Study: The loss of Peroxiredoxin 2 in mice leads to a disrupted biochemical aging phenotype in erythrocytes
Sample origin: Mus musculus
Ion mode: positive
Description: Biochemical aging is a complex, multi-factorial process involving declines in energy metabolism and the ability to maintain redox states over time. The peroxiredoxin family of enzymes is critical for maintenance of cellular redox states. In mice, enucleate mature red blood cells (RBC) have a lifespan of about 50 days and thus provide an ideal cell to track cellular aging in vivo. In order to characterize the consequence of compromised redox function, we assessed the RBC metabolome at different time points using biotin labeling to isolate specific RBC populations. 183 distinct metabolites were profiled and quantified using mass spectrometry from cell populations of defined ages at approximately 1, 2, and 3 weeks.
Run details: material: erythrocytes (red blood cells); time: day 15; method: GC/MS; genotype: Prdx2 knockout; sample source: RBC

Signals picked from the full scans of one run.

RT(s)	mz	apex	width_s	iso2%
342	392.3	1.3e5	1	-
342	98.1	2.6e5	1	-
342	209.1	1.4e5	1	-
343	99.3	7.9e4	2	-
343	71.7	7.0e4	3	-
343	86.0	8.7e4	3	-
344	144.2	8.0e4	2	-
345	72.1	1.5e5	2	-
345	280.8	9.4e4	3	-
345	174.2	9.1e4	1	-
345	130.2	1.6e5	1	-
345	202.3	1.0e5	1	-
347	198.2	1.0e5	1	-
347	341.0	7.3e4	2	-
347	146.1	1.2e5	2	-
348	255.2	1.4e5	1	-
348	146.6	1.3e5	2	-
348	103.1	1.1e5	2	-
348	208.9	7.1e4	3	-
348	120.0	7.1e4	5	-
348	133.0	1.4e5	2	-
349	327.3	9.9e4	2	-
349	126.3	7.7e4	2	-
350	56.2	2.8e5	1	-
350	172.3	2.4e5	1	-
350	145.1	2.0e5	1	-
350	161.2	1.9e5	1	-
350	59.1	1.5e5	1	-
350	154.2	1.5e5	1	-
350	76.1	1.4e5	1	-
350	55.0	1.2e5	2	-
350	58.1	1.2e5	2	-
350	143.9	1.2e5	1	-
350	71.1	1.2e5	1	-
350	141.1	1.0e5	1	-
350	130.1	9.4e4	1	-
350	57.2	8.5e4	1	-
350	151.0	8.1e4	1	-
350	84.2	7.9e4	1	-
350	128.1	7.9e4	1	-
350	185.3	7.5e4	1	-
350	70.0	7.3e4	2	-
350	54.1	7.3e4	2	-
350	117.1	7.0e4	1	-
350	126.0	1.2e5	1	-
350	78.1	1.0e5	1	-
350	131.1	1.0e5	1	-
350	116.4	7.0e4	1	-
350	120.0	8.5e4	1	-
350	86.1	7.7e4	2	-
351	72.6	2.9e5	2	-
351	191.2	1.4e5	3	-
351	206.6	1.6e5	3	-
351	190.8	1.0e5	2	-
352	221.1	7.3e4	2	-
356	133.1	1.1e5	2	-
356	100.0	9.5e4	1	-
356	146.1	7.0e4	2	-
358	110.2	7.6e4	2	-
358	53.1	7.3e4	2	-
358	125.2	7.1e4	2	-
358	96.1	3.4e5	2	-
358	58.1	2.4e5	1	-
358	83.1	2.1e5	2	-
358	67.2	1.9e5	1	-
358	195.2	1.5e5	2	-
358	208.1	1.5e5	3	-
358	78.1	1.2e5	2	-
358	95.1	1.2e5	1	-
358	126.0	8.1e4	1	-
358	111.1	7.8e4	1	-
358	63.1	7.2e4	1	-
358	51.1	7.1e4	3	-
358	209.1	2.7e5	2	-
358	55.1	2.2e5	2	-
358	57.1	1.8e5	2	-
358	54.1	1.8e5	2	-
358	152.2	1.7e5	1	-
358	113.2	1.4e5	1	-
358	180.6	1.4e5	2	-
358	81.1	1.4e5	2	-
358	52.1	1.0e5	1	-
358	134.1	7.6e4	1	-
359	206.6	1.6e5	2	-
360	131.1	1.3e5	2	-
360	99.1	1.3e5	2	-
360	133.1	1.2e5	2	-
360	100.1	1.1e5	1	-
360	172.1	8.9e4	2	-
360	78.1	8.7e4	1	-
360	87.0	8.6e4	2	-
360	132.1	8.5e4	2	-
360	52.2	8.2e4	2	-
360	79.0	8.0e4	1	-
360	65.1	7.0e4	2	-
360	74.1	2.5e5	2	-
360	188.4	1.6e5	2	-
360	130.0	1.5e5	2	-
360	71.9	1.3e5	3	-
360	59.1	1.2e5	2	-
360	66.1	1.8e5	2	-
360	130.9	1.7e5	1	-
360	58.1	1.2e5	2	-
360	173.2	1.1e5	2	-
360	209.3	9.0e4	3	-
361	198.3	1.0e5	1	-
361	112.1	9.8e4	2	-
361	72.1	2.6e5	2	-
361	197.7	1.4e5	1	-
361	114.2	1.3e5	2	-
361	65.8	1.2e5	4	-
362	192.2	2.6e5	1	-
362	191.1	1.5e5	2	-
362	163.1	9.8e4	1	-
362	206.1	7.6e4	1	-
363	179.2	8.9e4	1	-
363	206.4	9.5e4	1	-
363	84.1	2.0e5	2	-
363	72.3	1.6e5	1	-
364	133.2	9.7e4	1	-
365	237.2	8.9e4	1	-
365	208.2	9.8e4	1	-
366	52.1	7.1e4	2	-
366	206.4	7.9e4	1	-
366	146.8	2.9e5	2	-
368	169.6	7.6e4	2	-
368	56.1	9.9e4	2	-
368	99.2	9.6e4	1	-
369	143.1	8.0e4	2	-
369	128.1	1.9e5	1	-
369	114.3	9.9e4	2	-
369	114.1	1.1e5	1	-
369	168.8	1.0e5	1	-
370	196.2	7.9e4	1	-
372	164.7	3.0e5	2	-
372	223.0	2.6e5	2	-
372	291.8	2.3e5	1	-
372	185.3	1.4e5	1	-
372	50.7	8.9e4	2	-
372	78.1	2.9e5	1	-
372	101.0	2.1e5	2	-
372	309.4	1.9e5	2	-
372	290.8	1.6e5	2	-
372	96.0	1.5e5	2	-
372	143.2	1.4e5	1	-
372	305.0	1.2e5	1	-
372	279.1	1.2e5	2	-
372	67.1	1.2e5	1	-
372	200.1	1.0e5	1	-
372	239.2	9.4e4	1	-
372	229.0	9.3e4	1	-
372	52.1	8.9e4	1	-
372	171.2	8.8e4	1	-
372	84.2	7.8e4	3	-
372	125.1	7.7e4	3	-
372	87.1	3.4e5	1	-
372	118.1	3.3e5	2	-
372	255.1	3.3e5	1	19
372	198.1	3.2e5	1	-
372	222.2	3.2e5	2	-
372	178.0	2.9e5	2	-
372	268.1	2.8e5	2	-
372	291.3	2.8e5	2	-
372	112.2	2.7e5	2	-
372	130.3	2.7e5	2	-
372	150.1	2.4e5	2	-
372	280.3	2.4e5	1	-
372	176.1	2.4e5	1	-
372	129.0	2.3e5	2	-
372	289.7	2.2e5	1	-
372	79.0	2.1e5	1	-
372	85.1	2.1e5	2	-
372	168.0	2.0e5	1	-
372	106.1	1.9e5	2	-
372	287.1	1.9e5	1	-
372	144.3	1.8e5	1	-
372	309.9	1.8e5	2	-
372	166.1	1.7e5	2	-
372	288.0	1.7e5	2	-
372	238.2	1.6e5	1	-
372	288.9	1.5e5	1	-
372	187.3	1.5e5	2	-
372	164.0	1.5e5	1	-
372	51.2	1.4e5	2	-
372	66.0	1.4e5	1	-
372	175.2	1.3e5	2	-
372	252.0	1.2e5	1	-
372	113.1	1.2e5	2	-
372	201.8	1.1e5	2	-
372	109.2	1.1e5	2	-
372	127.5	1.1e5	1	-
372	89.9	1.1e5	1	-
372	88.0	1.0e5	1	-
372	98.1	9.8e4	4	-
372	108.0	9.4e4	1	-
372	64.3	9.4e4	1	-
372	81.2	9.3e4	1	-
372	97.0	9.3e4	2	-
372	82.2	9.2e4	1	-
372	53.1	9.1e4	2	-
372	124.1	9.0e4	1	-
372	307.5	9.0e4	1	-
372	68.1	8.6e4	4	-
372	142.4	8.4e4	1	-
372	169.0	8.2e4	2	-
372	160.0	7.7e4	1	-
372	110.2	7.1e4	1	-
373	188.1	3.4e5	1	-
373	60.1	3.2e5	1	-
373	102.1	3.1e5	1	-
373	107.0	2.9e5	2	-
373	203.2	1.8e5	2	-
373	129.2	1.8e5	2	-
373	161.0	1.7e5	2	-
373	114.1	1.7e5	3	-
373	308.9	1.6e5	2	-
373	220.1	1.5e5	1	-
373	152.0	1.3e5	2	-
373	86.1	1.3e5	2	-
373	125.8	1.2e5	2	-
373	100.3	1.1e5	2	-
373	159.1	1.1e5	1	-
373	201.2	8.4e4	2	-
373	219.0	8.3e4	2	-
373	305.6	8.0e4	1	-
373	218.2	1.1e5	1	-
373	158.3	7.4e4	2	-
373	126.2	1.8e5	3	-
373	111.4	1.3e5	1	-
374	56.1	3.4e5	3	-
374	99.1	1.9e5	2	-
374	54.1	1.3e5	2	-
374	160.2	2.2e5	1	-
374	193.3	7.5e4	2	-
374	128.1	2.5e5	2	-
374	169.3	8.7e4	1	-
375	100.1	2.7e5	2	-
375	171.2	1.1e5	2	-
375	299.9	9.8e4	2	-
375	197.2	1.4e5	1	-
375	190.1	7.7e4	1	-
375	84.2	7.5e4	1	-
375	212.2	7.4e4	1	-
376	133.2	8.1e4	2	-
376	209.1	7.8e4	3	-
376	188.2	7.7e4	5	-
377	280.7	7.5e4	3	-
377	192.3	7.9e4	4	-
377	133.2	7.4e4	2	-
379	208.3	7.9e4	2	-
380	86.1	1.0e5	2	-
380	189.2	1.5e5	1	-
380	146.4	8.3e4	1	-
380	221.0	1.0e5	1	-
380	149.1	9.4e4	2	-
380	188.2	9.7e4	2	-
381	281.2	1.3e5	3	-
381	71.9	7.5e4	2	-
382	146.4	1.0e5	2	-
382	57.1	9.8e4	1	-
384	119.8	7.3e4	2	-
384	188.2	8.5e4	3	-
385	58.1	1.6e5	2	-
385	86.1	1.1e5	2	-
385	59.0	8.0e4	2	-
385	131.1	7.3e4	3	-
385	170.1	3.1e5	2	11
385	188.9	1.4e5	2	-
385	155.2	1.4e5	1	-
385	133.1	1.1e5	2	-
385	123.3	1.0e5	2	-
385	81.1	1.0e5	1	-
385	210.2	9.9e4	1	-
385	66.1	8.2e4	5	-
385	317.1	7.6e4	1	-
385	181.2	7.0e4	1	-
385	109.1	3.0e5	1	-
385	54.1	2.6e5	1	-
385	96.1	2.4e5	1	-
385	225.2	2.3e5	1	-
385	80.1	2.2e5	1	-
385	82.1	2.1e5	1	-
385	108.2	1.9e5	1	-
385	316.1	1.8e5	1	-
385	55.1	1.7e5	1	-
385	70.0	1.5e5	1	-
385	97.2	1.2e5	1	-
385	123.1	1.2e5	1	-
385	192.2	1.1e5	2	-
385	266.1	1.1e5	2	-
385	95.0	1.1e5	1	-
385	178.1	1.1e5	1	-
385	132.1	8.7e4	1	-
385	94.2	8.6e4	2	-
385	53.1	8.6e4	1	-
385	122.0	7.9e4	1	-
385	119.1	7.5e4	1	-
385	146.2	7.3e4	2	-
385	100.1	7.3e4	1	-
385	167.2	7.2e4	1	-
385	118.0	7.1e4	1	-
385	279.3	7.1e4	1	-
385	189.3	7.0e4	1	-
386	76.0	1.2e5	2	-
386	137.1	7.7e4	2	-
386	120.0	1.0e5	1	-
386	216.2	1.1e5	1	-
387	143.2	1.7e5	2	-
387	141.0	1.0e5	2	-
387	76.3	9.9e4	2	-
388	209.1	2.3e5	1	-
388	221.2	7.9e4	1	-
388	96.0	2.7e5	1	-
388	58.2	2.3e5	1	-
388	84.1	2.2e5	1	-
388	97.1	2.2e5	1	-
388	54.1	2.0e5	1	-
388	55.1	1.6e5	1	-
388	57.1	1.3e5	2	-
388	86.2	1.3e5	1	-
388	83.1	1.2e5	1	-
388	152.1	1.2e5	1	-
388	67.0	1.1e5	2	-
388	78.0	7.6e4	2	-
388	80.1	7.0e4	1	-
388	70.1	2.4e5	1	-
388	195.2	2.2e5	1	-
388	82.2	1.6e5	1	-
388	111.1	1.5e5	2	-
388	342.1	9.6e4	2	-
388	53.1	8.9e4	2	-
388	429.2	8.1e4	1	-
389	341.1	1.6e5	2	-
389	280.9	1.1e5	2	-
389	110.1	2.1e5	2	-
389	109.3	9.0e4	2	-
389	66.1	7.6e4	1	-
390	174.1	1.6e5	1	-
391	206.2	8.1e4	2	-
392	219.1	1.2e5	1	-
393	155.4	7.8e4	1	-
393	157.1	7.1e4	1	-
393	265.3	3.4e5	1	-
393	170.2	3.4e5	1	-
393	266.3	3.4e5	1	-
393	193.2	3.4e5	1	20
393	197.3	3.2e5	1	-
393	108.8	3.2e5	2	-
393	119.1	3.1e5	1	-
393	85.1	3.0e5	1	-
393	117.0	3.0e5	2	-
393	145.2	2.9e5	1	-
393	76.1	2.8e5	1	-
393	59.1	2.8e5	1	-
393	113.1	2.7e5	1	-
393	280.4	2.7e5	1	-
393	141.2	2.7e5	1	-
393	71.0	2.7e5	1	-
393	114.2	2.6e5	1	-
393	143.1	2.6e5	1	-
393	118.1	2.6e5	1	-
393	133.1	2.6e5	1	-
393	183.2	2.6e5	1	-
393	185.2	2.4e5	1	-
393	189.2	2.3e5	1	-
393	209.2	2.3e5	1	-
393	175.1	2.2e5	1	-
393	79.1	2.1e5	1	-
393	112.2	2.1e5	1	-
393	100.1	2.0e5	1	-
393	110.2	1.9e5	1	-
393	92.0	1.8e5	1	-
393	165.1	1.8e5	1	-
393	135.1	1.8e5	1	-
393	67.2	1.8e5	1	-
393	63.1	1.8e5	1	-
393	115.2	1.7e5	2	-
393	138.0	1.7e5	1	-
393	164.5	1.6e5	2	-
393	137.1	1.6e5	1	-
393	90.2	1.6e5	1	-
393	131.1	1.4e5	1	-
393	52.2	1.4e5	1	-
393	94.1	1.3e5	1	-
393	136.1	1.3e5	1	-
393	211.0	1.2e5	1	-
393	150.7	1.2e5	1	-
393	116.1	1.1e5	1	-
393	252.1	1.1e5	1	-
393	87.2	1.1e5	1	-
393	130.1	1.1e5	2	-
393	53.2	1.1e5	2	-
393	60.0	1.1e5	1	-
393	176.2	1.0e5	1	-
393	264.2	1.0e5	1	-
393	129.1	1.0e5	1	-
393	278.8	9.9e4	1	-
393	66.0	9.6e4	2	-
393	262.7	9.2e4	1	-
393	192.2	8.8e4	2	-
